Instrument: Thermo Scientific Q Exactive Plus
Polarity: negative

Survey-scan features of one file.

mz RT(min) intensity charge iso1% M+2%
532.3039 11.60 1.1e5 1 15 -
511.2735 11.60 1.0e5 1 31 -
610.3594 11.60 2.2e5 - - -
400.2705 11.60 1.1e5 - - -
229.1446 11.61 2.7e5 1 12 -
499.1975 11.61 1.6e5 1 31 -
393.2284 11.61 1.6e5 - - -
549.1252 11.61 1.4e5 - - -
593.1512 11.61 1.2e5 1 33 -
549.3548 11.63 7.3e5 1 32 7
497.3485 11.63 4.3e5 1 29 -
451.2702 11.63 3.5e5 1 27 -
577.1927 11.63 3.5e5 1 32 -
405.2646 11.63 2.0e5 1 27 -
444.2427 11.63 9.6e4 - - -
146.9660 11.64 9.3e5 - - -
475.2678 11.64 6.1e5 1 26 -
815.5916 11.64 4.1e5 - - -
492.2968 11.64 2.8e5 1 32 -
427.2161 11.64 1.9e5 1 31 -
470.2756 11.64 1.8e5 1 36 -
553.2108 11.64 1.4e5 - - -
443.2572 11.64 1.1e5 - - -
507.2050 11.64 9.4e4 - - -
513.2895 11.66 8.7e5 1 27 -
547.1460 11.66 4.2e5 1 31 -
259.0978 11.66 1.8e5 - - -
442.2807 11.66 1.7e5 1 27 -
545.2792 11.66 1.2e5 - - -
515.2289 11.67 4.0e5 1 30 -
621.2190 11.67 3.1e5 1 35 -
637.1777 11.67 1.3e5 - - -
611.3433 11.67 9.9e4 - - -
621.2944 11.67 9.1e4 - - -
469.2808 11.68 5.6e5 - - -
589.3033 11.68 2.1e5 1 40 -
491.2631 11.68 1.3e5 - - -
508.2915 11.68 1.0e5 - - -
413.2006 11.68 8.8e4 - - -
591.1719 11.70 3.8e5 1 29 -
665.2453 11.70 2.8e5 1 32 -
415.2357 11.70 1.3e5 - - -
518.3124 11.70 1.2e5 - - -
116.9285 11.71 7.1e5 - - -
439.2702 11.71 5.3e5 1 26 -
485.2216 11.71 2.4e5 1 26 -
465.3222 11.71 1.9e5 1 36 -
681.2036 11.71 1.4e5 1 29 -
695.3621 11.71 1.1e5 - - -
443.2092 11.71 1.0e5 1 29 -
461.2522 11.71 9.2e4 - - -
481.3170 11.72 7.8e5 1 31 -
554.3156 11.72 6.7e5 1 31 -
475.2678 11.72 4.1e5 1 29 -
257.1761 11.72 3.2e5 - - -
492.2967 11.72 2.4e5 - - -
709.2712 11.72 2.1e5 1 32 -
553.2109 11.72 1.9e5 1 34 -
552.3543 11.72 9.3e4 1 29 -
299.1866 11.72 8.7e4 - - -
755.2985 11.74 1.1e6 1 41 12
395.2440 11.74 7.1e5 1 22 -
497.3486 11.74 4.9e5 1 33 -
399.2211 11.74 4.8e5 1 21 -
635.1980 11.74 3.6e5 1 38 -
753.3191 11.74 2.2e5 1 38 -
725.2296 11.74 1.3e5 1 38 -
799.3259 11.75 8.8e5 1 39 11
146.9387 11.75 5.7e5 - - -
797.3469 11.75 1.6e5 1 39 -
207.9187 11.75 1.2e5 - - -
463.3067 11.75 8.5e4 - - -
679.2241 11.77 2.9e5 1 38 -
511.3278 11.77 2.4e5 1 34 -
155.8742 11.77 1.7e5 - - -
769.2775 11.77 1.2e5 1 35 -
221.0820 11.77 1.0e5 - - -
241.8991 11.77 8.7e4 - - -
531.2998 11.77 7.9e5 1 32 5
843.3778 11.77 7.5e5 1 41 15
289.0706 11.77 4.3e5 - - -
342.1745 11.77 3.2e5 - - -
341.1970 11.77 1.3e5 - - -
841.3986 11.77 1.2e5 1 47 -
462.3224 11.77 1.0e5 - - -
157.8722 11.77 9.1e4 - - -
146.9660 11.79 1.0e6 - - -
116.9285 11.79 8.0e5 - - -
887.4064 11.79 7.9e5 1 44 12
506.3486 11.79 6.1e5 1 35 6
329.2335 11.79 4.0e5 1 19 -
490.2808 11.79 3.8e5 1 32 -
723.2503 11.79 3.0e5 1 36 -
505.1895 11.79 2.4e5 - - -
529.2843 11.79 2.1e5 1 28 -
469.3169 11.79 1.7e5 - - -
468.2600 11.79 1.6e5 1 18 -
885.4274 11.79 1.3e5 1 55 -
554.3484 11.79 1.2e5 - - -
441.2409 11.79 1.1e5 - - -
490.2432 11.79 9.2e4 1 29 -
427.2158 11.80 8.2e5 1 24 -
931.4350 11.80 5.4e5 1 50 13
539.3226 11.80 4.1e5 1 32 6
767.2988 11.80 2.3e5 1 43 -
655.4060 11.80 2.0e5 1 37 -
413.1638 11.80 1.5e5 - - -
813.3045 11.80 1.2e5 1 43 -
929.4559 11.80 8.9e4 - - -
505.3285 11.81 9.2e5 1 34 8
473.2520 11.81 7.8e5 1 32 -
975.4453 11.81 5.2e5 1 49 14
315.0875 11.81 3.2e5 - - -
466.3182 11.81 2.7e5 - - -
833.5425 11.81 2.2e5 1 56 -
467.3203 11.81 1.4e5 1 20 -
559.3294 11.81 1.1e5 - - -
857.3561 11.81 1.1e5 1 42 -
454.2270 11.82 7.0e5 1 28 -
1019.4738 11.82 4.2e5 1 50 -
167.1441 11.82 3.3e5 - - -
551.1952 11.82 3.3e5 1 29 20
550.3389 11.82 2.6e5 1 29 -
357.2759 11.82 2.2e5 - - -
524.3419 11.82 2.1e5 1 37 -
229.1445 11.82 2.0e5 - - -
811.3265 11.82 2.0e5 1 39 -
511.2737 11.82 1.2e5 - - -
348.1777 11.82 9.0e4 - - -
901.3850 11.82 9.0e4 1 40 -
1063.5016 11.84 3.4e5 1 51 -
1107.5085 11.84 2.9e5 1 59 25
462.3228 11.84 1.7e5 1 30 -
855.3790 11.84 1.5e5 1 47 -
285.2072 11.84 9.1e4 - - -
146.9386 11.85 6.5e5 - - -
469.2266 11.85 6.0e5 1 25 -
483.3329 11.85 5.9e5 1 26 -
1151.5353 11.85 2.0e5 1 61 -
899.4074 11.85 1.0e5 1 61 -
505.1356 11.85 8.7e4 1 32 -
380.1902 11.86 8.9e5 1 21 -
315.0640 11.86 4.9e5 1 10 -
327.2178 11.86 2.7e5 1 19 -
609.3293 11.86 1.2e5 1 36 -
1195.5622 11.86 1.2e5 1 56 -
563.3344 11.86 9.6e4 - - -
512.2682 11.86 9.3e4 1 32 -
400.0804 11.86 8.8e4 - - -
453.2865 11.87 1.0e6 - - -
495.3328 11.87 8.3e5 1 27 -
395.1897 11.87 4.2e5 1 24 -
508.3279 11.87 1.3e5 1 31 -
187.1340 11.87 9.8e4 - - -
943.4184 11.87 9.6e4 1 54 -
463.3066 11.87 9.5e4 1 36 -
554.3482 11.88 1.7e5 1 48 -
535.2735 11.88 1.6e5 - - -
524.2687 11.88 1.4e5 1 25 -
503.2300 11.88 1.3e5 1 30 -
559.3296 11.88 1.2e5 - - -
440.2646 11.88 1.0e5 - - -
481.2095 11.88 9.8e4 1 30 -
987.4464 11.88 9.5e4 1 40 -
538.2845 11.88 9.2e4 1 27 -
649.4068 11.88 9.1e4 - - -
564.1436 11.88 9.0e4 1 32 -
624.3182 11.88 8.9e4 - - -
423.2752 11.89 5.7e5 1 29 -
486.2010 11.89 2.2e5 1 34 -
462.2034 11.89 2.1e5 1 29 -
603.2349 11.89 1.4e5 1 40 -
416.1980 11.89 1.2e5 1 25 -
408.2966 11.89 8.0e5 1 21 -
452.3228 11.89 5.2e5 1 24 -
599.2512 11.89 1.8e5 1 36 -
290.1974 11.89 1.5e5 1 18 -
473.1090 11.89 1.4e5 1 22 -
301.1193 11.89 1.2e5 - - -
496.3495 11.89 9.0e4 - - -
509.2216 11.91 1.2e5 1 32 -
601.2191 11.91 1.2e5 1 39 -
627.2460 11.91 1.1e5 - - -
331.1916 11.91 8.6e4 - - -
497.3487 11.91 6.2e5 1 32 6
101.9808 11.91 5.2e5 - - -
481.3169 11.91 4.6e5 1 30 -
124.0015 11.91 2.5e5 - - -
331.2490 11.91 2.3e5 - - -
327.2654 11.91 2.0e5 - - -
84.9907 11.91 1.4e5 - - -
168.9867 11.91 1.3e5 - - -
191.0075 11.91 1.0e5 - - -
729.3699 11.92 1.5e5 - - -
550.3206 11.94 2.2e5 1 45 -
633.2926 11.94 1.8e5 1 37 -
197.8080 11.94 1.5e5 - - -
195.8109 11.94 1.1e5 - - -
116.9284 11.95 9.7e5 - - -
539.2297 11.95 2.2e5 - - -
554.3157 11.95 2.1e5 - - -
515.3041 11.95 1.5e5 - - -
387.2864 11.97 1.0e6 1 22 -
492.3327 11.97 6.6e5 1 31 -
193.0869 11.97 2.7e5 - - -
241.8990 11.97 2.5e5 - - -
191.8551 11.97 1.3e5 - - -
168.8870 11.97 1.2e5 - - -
571.1668 11.98 7.1e5 1 30 12
419.2763 11.98 4.9e5 1 18 -
965.5104 11.98 4.8e5 1 46 19
943.5274 11.98 4.3e5 1 51 24
84.0089 11.98 4.0e5 - - -
402.2858 11.98 3.8e5 1 22 -
920.5265 11.98 3.6e5 1 61 -
448.2235 11.98 3.5e5 1 25 -
327.2176 11.98 3.3e5 1 23 -
313.2384 11.98 2.8e5 - - -
529.2839 11.98 2.4e5 1 17 -
556.2579 11.98 2.4e5 1 33 -
117.8119 11.98 2.0e5 - - -
425.1628 11.98 1.6e5 - - -
143.8650 11.98 1.4e5 - - -
590.2451 11.98 1.3e5 - - -
96.9581 11.98 1.2e5 - - -
492.2151 11.98 1.2e5 - - -
578.2396 11.98 1.2e5 1 29 -
561.2123 11.98 1.1e5 1 55 -
96.9600 11.98 1.1e5 - - -
232.9312 11.98 1.1e5 - - -
185.8657 11.98 1.0e5 - - -
417.1826 11.98 1.0e5 - - -
169.0254 11.98 1.0e5 - - -
270.9426 11.98 1.0e5 - - -
471.5722 11.98 1.0e5 - - -
470.9051 11.98 8.8e4 - - -
355.0823 11.98 8.6e4 - - -
639.1551 11.98 8.6e4 1 32 -
214.8800 11.99 9.9e5 - - -
189.8581 11.99 8.6e5 - - -
879.5800 11.99 8.2e5 - - -
553.3384 11.99 5.3e5 1 38 -
160.8419 11.99 4.7e5 - - -
162.8390 11.99 4.6e5 - - -
216.8769 11.99 3.0e5 - - -
164.8361 11.99 1.8e5 - - -
960.5549 11.99 1.5e5 1 40 -
556.2191 11.99 1.2e5 1 30 -
413.1636 11.99 1.2e5 - - -
877.5647 11.99 1.0e5 - - -
584.3264 11.99 8.7e4 - - -
475.2675 12.01 3.7e5 1 33 -
484.3025 12.01 3.0e5 1 30 -
451.2161 12.01 2.7e5 1 25 -
141.8680 12.01 2.5e5 - - -
553.2112 12.01 1.7e5 - - -
470.2750 12.01 1.6e5 - - -
611.3798 12.01 1.4e5 1 34 -
524.2857 12.01 1.3e5 - - -
495.3325 12.01 1.0e6 1 30 -
511.2739 12.01 5.0e5 1 28 -
447.1343 12.01 3.7e5 1 22 -
315.1814 12.01 1.7e5 - - -
619.2777 12.01 1.1e5 - - -
469.2801 12.01 9.3e4 - - -
393.2644 12.03 2.0e5 - - -
441.2854 12.03 2.0e5 - - -
567.3174 12.03 1.9e5 - - -
425.2006 12.03 1.4e5 - - -
528.3177 12.03 1.1e5 1 36 -
506.3119 12.04 9.6e5 1 30 -
294.6195 12.04 5.2e5 2 29 -
378.2861 12.04 3.4e5 - - -
550.3387 12.04 1.4e5 1 40 -
334.2600 12.05 8.7e5 1 17 -
239.0598 12.05 3.6e5 - - -
300.2544 12.05 2.0e5 - - -
760.5256 12.05 2.0e5 - - -
601.2190 12.05 1.4e5 1 34 -
479.3014 12.05 1.2e5 1 39 -
351.2500 12.05 1.1e5 - - -
324.2311 12.05 9.2e4 - - -
407.2802 12.05 9.2e5 1 26 -
393.2283 12.05 7.2e5 1 25 -
410.2182 12.05 2.4e5 - - -
588.3153 12.05 2.4e5 - - -
432.2393 12.05 2.1e5 - - -
465.3221 12.07 5.7e5 1 28 -
499.3099 12.07 4.5e5 - - -
243.1602 12.07 3.1e5 - - -
328.1622 12.07 3.0e5 2 33 -
621.3255 12.07 1.9e5 - - -
638.3541 12.07 1.4e5 - - -
616.3338 12.07 1.3e5 - - -
343.1039 12.08 2.6e5 - - -
523.3471 12.08 2.1e5 - - -
551.3212 12.08 2.0e5 - - -
311.2228 12.08 1.4e5 1 20 -
473.3042 12.08 1.3e5 - - -
589.3010 12.08 1.2e5 - - -
190.9285 12.10 1.1e6 - - -
101.9808 12.10 5.0e5 - - -
599.3432 12.10 3.0e5 - - -
124.0015 12.10 1.7e5 - - -
185.9496 12.10 1.6e5 - - -
370.2598 12.10 1.5e5 - - -
168.9867 12.10 1.2e5 - - -
192.9289 12.10 1.1e5 - - -
509.2578 12.11 4.3e5 1 29 -
627.3745 12.11 3.6e5 1 35 -
259.1915 12.11 2.8e5 - - -
581.2404 12.11 2.7e5 1 31 -
402.2861 12.11 2.2e5 - - -
383.0711 12.11 1.6e5 - - -
419.2765 12.11 1.4e5 - - -
490.2807 12.11 1.3e5 - - -
213.1496 12.11 8.6e4 - - -
291.1602 12.13 1.4e5 - - -
102.9487 12.13 1.3e5 - - -
435.2751 12.13 9.4e4 - - -
414.1778 12.14 4.5e5 1 22 -
430.2807 12.14 2.5e5 - - -
449.1613 12.14 1.7e5 - - -
241.1810 12.14 1.3e5 - - -
285.2071 12.14 2.7e5 1 17 -
223.1340 12.14 2.5e5 - - -
463.3066 12.14 1.8e5 1 31 -
454.2350 12.14 1.7e5 - - -
253.1446 12.14 1.5e5 - - -
258.9159 12.14 1.3e5 - - -
84.9907 12.14 1.3e5 - - -
449.2907 12.14 1.0e5 1 27 -
560.3218 12.14 9.0e4 - - -
451.2161 12.16 3.9e5 1 33 -
267.1603 12.17 1.5e5 - - -
197.8080 12.17 8.9e4 - - -
437.2906 12.18 3.5e5 - - -
550.3386 12.18 1.3e5 - - -
466.3075 12.18 1.1e5 - - -
506.3486 12.20 8.4e5 - - -
512.2685 12.20 5.1e5 - - -
528.3177 12.20 2.2e5 - - -
134.8651 12.20 1.1e5 - - -
859.6799 12.21 1.0e6 - - -
379.0760 12.21 7.3e5 - - -
532.3051 12.21 5.8e5 - - -
335.1863 12.21 5.3e5 - - -
813.5759 12.22 8.6e5 1 54 -
204.1440 12.22 8.3e5 - - -
851.5927 12.22 6.1e5 1 54 32
353.0828 12.22 5.3e5 - - -
525.2157 12.22 5.0e5 - - -
101.8212 12.22 3.4e5 - - -
100.9333 12.22 3.3e5 - - -
593.1301 12.22 3.2e5 - - -
452.9751 12.22 3.2e5 - - -
548.2075 12.22 2.7e5 - - -
878.6142 12.22 2.5e5 - - -
505.2565 12.22 2.2e5 - - -
407.0154 12.22 2.0e5 - - -
144.9232 12.22 1.8e5 - - -
521.3483 12.22 1.8e5 - - -
113.5734 12.22 1.6e5 - - -
97.4398 12.24 9.5e5 - - -
301.6272 12.24 8.0e5 2 38 -
507.2049 12.24 6.7e5 - - -
113.3226 12.24 4.7e5 - - -
479.3011 12.24 3.8e5 - - -
117.9285 12.24 2.5e5 - - -
93.1748 12.24 1.7e5 - - -
96.9597 12.24 1.6e5 - - -
584.3254 12.24 1.4e5 - - -
497.2941 12.25 8.6e5 - - -
97.4390 12.25 7.4e5 - - -
509.3114 12.25 3.7e5 - - -
93.0631 12.25 3.1e5 - - -
453.6033 12.25 2.7e5 - - -
857.6625 12.25 2.5e5 - - -
497.3116 12.25 2.5e5 - - -
611.3790 12.25 2.4e5 - - -
407.5503 12.25 2.3e5 - - -
421.2591 12.25 1.4e5 - - -
114.9339 12.25 1.4e5 - - -
448.3066 12.26 1.0e6 1 26 -
467.3011 12.26 3.3e5 - - -
915.5442 12.26 2.8e5 1 36 -
416.1978 12.28 5.7e5 - - -
466.3251 12.28 5.1e5 - - -
553.2105 12.28 4.2e5 1 38 33
637.1556 12.28 8.0e5 1 43 -
285.2070 12.28 7.4e5 - - -
545.3233 12.28 3.8e5 1 37 -
533.3599 12.28 2.6e5 - - -
360.2755 12.28 2.6e5 - - -
84.0076 12.28 2.5e5 - - -
599.3201 12.28 1.4e5 - - -
528.3174 12.28 1.2e5 - - -
494.2294 12.30 1.1e6 1 33 -
499.3095 12.30 6.1e5 1 29 -
856.5600 12.30 4.8e5 1 58 -
